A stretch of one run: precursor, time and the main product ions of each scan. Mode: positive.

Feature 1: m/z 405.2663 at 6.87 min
strong (>30%): 405.2606
medium (5-30%): 270.1655 366.1367

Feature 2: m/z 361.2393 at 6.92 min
strong (>30%): 361.2356
medium (5-30%): 359.1060 359.2144
weak (<5%): 249.1090 256.0303 321.1270 359.1531

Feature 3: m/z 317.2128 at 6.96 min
strong (>30%): 131.0850 143.0866 161.0439 163.0557 174.1201 185.2002 242.1164 285.1285 287.0858 298.0615 300.1002 302.1097 303.1134 315.1655
medium (5-30%): 227.0881 299.0822 301.0854 301.2140

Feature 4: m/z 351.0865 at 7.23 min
strong (>30%): 334.0819
medium (5-30%): 105.0696 135.0950 144.0863 187.1053 249.0708 259.1381 260.0921 289.1012 293.1813 302.1020 308.0617 332.0688 333.0666 335.0846 336.0792 337.0533 337.0995 349.1302 349.1806 349.2723 351.0840

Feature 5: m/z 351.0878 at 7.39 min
strong (>30%): 334.0805 335.0838
medium (5-30%): 332.0623 333.0708 336.0879 351.0836
weak (<5%): 105.0726 145.0548 145.1032 166.8194 219.1235 257.0580 307.2014 308.0979 317.1288 322.0768 330.1518 349.1711 349.2119

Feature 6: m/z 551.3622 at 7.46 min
strong (>30%): 551.3550
medium (5-30%): 465.2412
weak (<5%): 112.0474 140.0794 142.0652 152.0741 156.0765 159.1148 184.0761 184.1103 185.1325 186.0862 214.1161 215.0900 227.1990 228.2075 287.1387 287.1661 331.1655 335.2184 345.1055 373.2787 381.1874 404.8750 466.2466 479.2573 531.3688 548.4062

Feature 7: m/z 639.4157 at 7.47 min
strong (>30%): 126.0937 138.0581 155.0673 170.0873 184.0747 292.1176 294.1011 304.1131 306.0831 317.2095 318.1212 320.1077 326.1037 331.1366 334.0774 335.1549 341.2016 361.0605 432.1883 483.6951 553.2963 587.2391 631.3400

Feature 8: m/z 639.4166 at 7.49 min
strong (>30%): 121.0665 184.0742 303.0816 304.1097 305.1142 306.1031 332.1145 341.1003 343.1147 553.2960
medium (5-30%): 156.0792 159.1205 215.0704 243.1177 292.1175 293.1248 317.1871 323.1453 331.0413 335.1230 336.0895 349.1593 375.2125 381.2013 382.1804 554.3062 634.5775 636.4567

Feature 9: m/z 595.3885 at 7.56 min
strong (>30%): 595.3812
medium (5-30%): 301.1443
weak (<5%): 199.0978 214.1177 230.1220 304.1184 315.1843 319.2328 331.1732 504.1757 509.2900 550.3774 578.7662 592.2798 592.4205 593.4600

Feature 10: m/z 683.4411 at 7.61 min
strong (>30%): 683.4321
medium (5-30%): 287.1541 301.1274 343.1246 365.1925 377.2587 383.1940 563.8050 681.4868
weak (<5%): 123.0417 186.0864 317.0960 322.0815 329.1263 330.1236 332.1170 333.1317 334.0697 334.1226 334.2278 335.1262 353.2793 356.1522 376.1947 377.1931 403.1779 413.2679 597.3195

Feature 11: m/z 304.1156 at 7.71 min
strong (>30%): 304.1133
medium (5-30%): 133.0659 171.1146 212.2318 233.0687 243.1214 260.2020 275.1003 278.0936 280.0804 302.1107 302.1968

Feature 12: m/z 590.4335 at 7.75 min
strong (>30%): 147.0757 163.0718 247.2045 291.2330 573.3970 574.4066
medium (5-30%): 121.0669 122.0662 133.0716 134.0899 135.0862 149.0970 156.0740 163.1114 165.0840 177.1120 193.1227 265.1646 280.1164 309.1951 319.2148 331.2248 335.2622 447.2545 448.2517 509.2773 575.4142 588.4088

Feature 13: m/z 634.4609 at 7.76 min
strong (>30%): 291.2285 491.2863 617.4269 618.4253 634.4524
medium (5-30%): 133.0878 135.0831 136.9875 177.1095 178.1218 218.0561 242.1020 247.2120 292.1172 305.1054 320.2343 324.1374 328.2273 357.9730 519.3182 573.3900 619.4200

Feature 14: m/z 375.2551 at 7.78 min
strong (>30%): 375.2517
medium (5-30%): 186.0920 189.1622 201.0884 274.1587 281.1100 307.1589 331.2263 333.1267 333.2192 335.1527 349.6726 357.1702 360.0938 361.0886 373.2343

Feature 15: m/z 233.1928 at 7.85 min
strong (>30%): 217.1582 233.1898
medium (5-30%): 131.0853 133.0646 133.0997 141.0701 143.9118 146.0711 161.0973 163.1104 175.1107 175.1504 176.1163 177.1275 179.0969 183.9682 187.1124 201.1262 202.1366 212.9552 218.1607
weak (<5%): 91.0552 135.1142 145.1013 155.0839 159.1150 177.1022 231.1096

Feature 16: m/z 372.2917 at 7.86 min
strong (>30%): 105.0689 109.0848 122.0554 122.0947 201.0982 227.1292 270.2399 273.1815 307.1483 312.2652 315.1979 326.1016 333.2226 342.2307 348.0767 357.2812 358.0790 370.1404 370.2296 372.2866

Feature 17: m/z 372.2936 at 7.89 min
strong (>30%): 121.0652 131.0818 139.1112 141.0724 147.0951 201.0859 227.1264 263.1660 273.1810 289.1444 307.1776 315.1966 329.1905 331.2104 333.2288 355.1358 357.2736 358.0811 370.1459 370.3505 372.2949

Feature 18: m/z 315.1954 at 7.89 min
strong (>30%): 315.1933
medium (5-30%): 105.0679 133.0007 161.1310 183.1351 193.0717 195.1443 212.0617 240.0970 241.1097 253.1039 268.1393 269.1364 281.1375 283.1479 296.1649 313.1584 313.3305
weak (<5%): 121.0595 199.0539 313.2309

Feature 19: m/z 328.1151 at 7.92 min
strong (>30%): 100.0771 188.0642 213.0770 259.1471 280.1317 286.1980 289.1512 293.1368 294.1432 307.1579 312.0934 312.1865 314.1204 326.1096 326.3745

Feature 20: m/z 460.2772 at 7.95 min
strong (>30%): 111.0401 117.0694 129.0663 215.1437 261.1316 315.1802 331.2241 334.0788 406.1774 441.3246 457.7947 460.2739
medium (5-30%): 156.0800 441.3754 444.2808 458.1892 458.2451 458.3098

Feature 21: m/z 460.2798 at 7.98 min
strong (>30%): 147.0471 197.1334 199.0993 315.1746 344.3047 441.3214 442.2867 458.1797 460.2816
medium (5-30%): 156.0805 213.0683 293.1696 349.1744 425.2993 442.3268 457.1781 457.2415

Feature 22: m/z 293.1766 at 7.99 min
strong (>30%): 77.8908 107.0869 121.1013 123.1153 133.1032 137.0372 143.0849 171.1100 181.0468 208.1215 229.1953 233.2264 239.9007 249.1839 270.0697 275.1985 276.2035
medium (5-30%): 105.0727 122.0977 145.0992 146.1080 159.1150 174.1401 189.0810 223.1199 251.1112 252.1796 275.2722

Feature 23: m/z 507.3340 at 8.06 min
strong (>30%): 507.3316
medium (5-30%): 155.0686 381.1783 428.3646 489.1056 505.5657
weak (<5%): 142.0586 283.1577

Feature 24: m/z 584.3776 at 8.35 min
strong (>30%): 218.0586 584.3708
medium (5-30%): 120.0819 129.0671 145.1051 147.0842 171.1169 199.1462 210.1470 219.0600 261.2282 286.1816 293.1741 295.2182 309.1931 315.1570 331.1515 373.2708 377.2225 388.6862 506.5509
weak (<5%): 119.0489 147.1293 149.1335 291.2251 315.1051 355.2214 582.2229

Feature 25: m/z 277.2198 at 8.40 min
strong (>30%): 277.2166
medium (5-30%): 93.0716 95.0847 105.0689 107.0840 109.0970 119.0873 121.1016 122.1064 131.0878 133.1035 135.1183 143.0834 145.1026 147.1174 149.0291 149.0979 149.1343 159.1166 163.1475 167.1063 175.1489 178.1325 189.1249 207.1373 241.1952 259.2032 275.1996

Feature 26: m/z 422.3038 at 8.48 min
strong (>30%): 105.0719 121.1146 137.0598 149.1301 161.0937 166.0031 168.0336 208.1103 223.1184 321.2264 363.1887 363.7537 379.2123 404.1291 419.3199 420.1828 420.2942 420.3698
medium (5-30%): 121.0632 129.0172 183.0970 207.0609 323.1938 370.1968 381.1353 407.3020 420.1459 420.2673

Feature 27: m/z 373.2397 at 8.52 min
strong (>30%): 201.0889 286.1547
medium (5-30%): 202.0918 216.1119 219.0985 229.0802 258.1598 287.1589 300.1690 333.2252 343.2245 349.1687 358.0769 373.2341
weak (<5%): 138.0646 139.0746 145.1007 182.1105 203.0943 217.0822 243.1351 261.1073 288.1612 317.1703 344.2306 367.1735 371.1194 371.2424

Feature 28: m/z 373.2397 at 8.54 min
strong (>30%): 201.0887 286.1533
medium (5-30%): 138.0644 202.0926 258.1582 271.1320 343.2267 349.1740
weak (<5%): 143.0827 177.1275 182.1186 200.1301 201.0587 216.1119 216.1421 219.0942 229.0851 230.0848 242.1402 243.1323 257.1505 261.1031 262.1058 287.1588 288.1664 317.1741 354.2617 358.0784

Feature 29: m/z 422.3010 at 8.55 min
strong (>30%): 119.0869 121.0637 129.0159 134.0988 135.1221 161.1273 173.0956 185.0845 200.0420 213.0661 213.0926 235.0891 235.1440 243.2130 250.1398 321.2162 322.2166 325.0739 348.1233 365.1904 373.1503 375.1602 379.1112 402.2800 420.1950 420.2912 420.3737

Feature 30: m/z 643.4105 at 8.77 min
strong (>30%): 341.1797 342.1806
medium (5-30%): 133.0852 137.1296 277.1890 307.1902 325.2460 326.2079 327.1749 328.1109 333.1288 341.2703 343.2032 345.0576 345.1756 359.1859 360.1777 373.2481 556.3721 640.3527 641.3590 643.4122
weak (<5%): 256.2423 340.1742 351.1803

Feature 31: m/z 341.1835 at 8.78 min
strong (>30%): 341.1797
medium (5-30%): 98.9798 108.9997 110.9687 135.0749 151.0395 153.0273 159.0314 161.1352 165.0263 171.0245 175.0438 192.0451 197.0855 199.0560 223.0689 225.0765 237.0693 247.0601 251.0916 265.1075 266.1104 281.1633 291.2026 293.1394 309.1419 339.1839 339.2303

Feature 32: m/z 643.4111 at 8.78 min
strong (>30%): 341.1799
medium (5-30%): 184.0699 193.0800 262.2509 304.1063 309.1769 318.1407 342.1805 343.1840 344.6995 359.1944 360.1895 640.3486 641.3257
weak (<5%): 137.1250 302.2143 318.2235 326.2222 328.1090 331.1891 343.1305 388.2509 404.2342 475.2355 641.2728 641.4312 643.4114

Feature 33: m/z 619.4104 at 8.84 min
strong (>30%): 341.1794
medium (5-30%): 147.1630 156.1033 220.1402 303.2206 317.1733 320.2207 322.0980 325.2048 335.1932 339.2216 340.7127 342.1853 346.2285 347.1672 359.1890 360.1930 367.3202 443.2863 478.3433 564.3679 607.8378 617.3660 617.4594

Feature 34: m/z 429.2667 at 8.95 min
strong (>30%): 429.2624
medium (5-30%): 105.0682 223.1339 288.0656 310.2803 317.1727 412.1364 417.3118 427.2466 427.3033
weak (<5%): 137.1355 170.1144 180.0985 311.1164 312.2898 317.1362 387.1799 391.1994 392.1305 411.3554 426.1529 427.1114

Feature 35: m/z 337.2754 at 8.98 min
strong (>30%): 105.0702 135.9796 170.9979 210.9869 225.0435 265.1005 307.1457 335.1519 335.1882 335.2445
medium (5-30%): 107.0845 109.1107 144.9767 157.0162 174.9930 175.1537 191.0129 203.1813 209.0156 235.0947 252.0940 279.0868 317.1798 318.2124 321.1852 322.1708 323.1819 335.0759

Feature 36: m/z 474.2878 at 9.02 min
strong (>30%): 474.2845
medium (5-30%): 104.0552 109.1024 119.0509 158.1024 159.1017 174.1254 175.1097 193.1246 202.1234 203.0690 229.2109 239.1502 262.1898 266.2080 267.1678 275.2114 302.1369 303.1833 344.1756 362.1637 379.1659 404.1876 431.1808 433.1653 460.2018 471.2923 472.3133

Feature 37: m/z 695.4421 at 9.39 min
strong (>30%): 367.1927
medium (5-30%): 301.1437 313.1236 354.1329 365.2017 366.7147 367.2735 368.1974 371.2323 373.1586 373.2280 375.2413 381.1627 383.1628 383.2039 638.4037 678.4825 692.4684 693.3404 693.4093
weak (<5%): 173.1283 351.2258 364.2561 369.2094 369.2330 369.2802 385.2015 386.1952

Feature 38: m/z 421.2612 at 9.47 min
strong (>30%): 144.0820 153.0535 179.0707 195.1188 197.1313 213.1261 324.1551 325.1706 381.2172 383.2308 407.1545 419.2675 419.3369
medium (5-30%): 128.0822 135.1150 189.1644 193.0878 215.1286 265.0338 282.1107 340.1096 343.2293 348.2859 379.2023 382.2182 394.1417 418.2614 419.1555

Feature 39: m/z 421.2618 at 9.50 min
strong (>30%): 107.0923 144.0799 153.0561 161.1042 171.1411 185.1025 219.1371 245.0845 321.2868 361.2179 381.2122 383.2325 402.1334 404.0568 404.1490 406.1594 418.1511 419.1484 419.3337
medium (5-30%): 158.0563 172.1411 213.0954 365.1747 379.2027 393.0782 401.2534 419.2050 419.2797

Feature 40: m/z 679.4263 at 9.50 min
strong (>30%): 679.4181
medium (5-30%): 119.0526 171.0668 180.1039 184.0829 301.1826 313.1666 336.2218 347.2546 349.2528 374.2523 447.2418 485.1376 537.2999 677.3815 677.4372 677.4930
weak (<5%): 285.1430 377.1781 666.3021 676.5622

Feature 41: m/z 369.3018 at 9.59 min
strong (>30%): 369.2972
medium (5-30%): 109.0994 122.1147 144.0821 177.1725 283.1575 310.0760 337.1458 339.2207 340.1249 352.2215 365.8160 367.1976 367.2849
weak (<5%): 145.0829 163.1499 217.1073 253.1095 337.2456

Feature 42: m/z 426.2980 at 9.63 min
strong (>30%): 102.0544 125.0153 165.0923 187.7779 199.0587 211.1471 243.1712 301.1472 313.1764 325.2710 326.2083 337.2063 384.2361 385.2677 387.2774 404.2714 407.3299 408.1460 408.1940 409.1274 412.1129 412.1470 423.2568 423.2894 424.1772 424.2623 424.3491 424.3922

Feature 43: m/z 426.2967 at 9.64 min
strong (>30%): 426.2915
medium (5-30%): 105.0692 109.1001 121.0662 135.1133 147.1155 151.0766 161.1324 170.0920 201.1732 219.0966 301.2180 325.2717 383.2400 384.2399 385.2510 387.1750 387.2658 405.3316 408.0948 408.1754 408.3401 412.2073 423.2619 423.3676 424.2672 424.3166 424.3979

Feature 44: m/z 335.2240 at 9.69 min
strong (>30%): 335.2194
medium (5-30%): 119.0824 149.0273 168.0277 207.1790 223.0978 224.0949 224.1226 333.1472 333.2311 333.2915 333.3347
weak (<5%): 169.0314 190.0780 191.1742 287.2650

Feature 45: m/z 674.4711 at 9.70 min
strong (>30%): 173.0924 267.1230 323.1850 324.1909 335.2197 489.2530 527.2999 545.3092 601.3686
medium (5-30%): 108.9395 147.1242 159.0816 268.1264 273.2169 297.1993 328.8825 343.1848 369.2163 415.1809 421.2586 471.2273 506.3754 528.3015 546.3195 547.3188 602.3866 671.4348 674.4677

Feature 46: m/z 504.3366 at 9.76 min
strong (>30%): 504.3293
medium (5-30%): 152.1477 163.1068 179.0705 197.0817 249.1024 320.1729 330.1640 332.1726 335.2703 392.1995 407.3124 461.2046 501.3450 502.3040
weak (<5%): 161.0560

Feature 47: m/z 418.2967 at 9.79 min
strong (>30%): 125.0589 153.0563 171.0666 171.1362 227.1269 418.2919
medium (5-30%): 96.8837 105.0780 135.0408 163.1446 195.0867 209.1250 228.1311 299.1806 321.2654 322.3035 375.2620 397.3383 399.3284 400.1355 416.2817

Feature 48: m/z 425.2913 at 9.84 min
strong (>30%): 425.2874
medium (5-30%): 98.0599 147.0831 385.2546 409.3090 412.1788 423.2768
weak (<5%): 105.0663 159.1191 165.0754 181.1091 205.1144 292.9835 383.2393 384.2414 391.3567 406.2747 410.1637 422.3799

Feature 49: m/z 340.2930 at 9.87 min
strong (>30%): 340.2899
medium (5-30%): 111.8924 123.1168 153.1676 167.1840 220.1429 247.2421 269.1623 305.2867 323.3252 338.2645

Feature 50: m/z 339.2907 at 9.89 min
strong (>30%): 339.2867
medium (5-30%): 100.0492 169.0562 337.2213 337.2539
weak (<5%): 97.1008 109.1016 123.1191 336.7859 337.1126

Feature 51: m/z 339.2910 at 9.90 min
strong (>30%): 95.0866 98.8514 109.1037 121.1027 123.1172 153.1259 179.1734 224.1239 250.2135 337.2531 337.3044
medium (5-30%): 111.1151

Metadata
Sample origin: Cyanobacteria
MS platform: maXis
Preparation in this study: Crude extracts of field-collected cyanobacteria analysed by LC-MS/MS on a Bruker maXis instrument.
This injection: material: field-collected marine cyanobacteria crude extract; method: maXis LC-MS/MS
Project: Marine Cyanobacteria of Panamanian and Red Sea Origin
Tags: cyanobacteria
MassIVE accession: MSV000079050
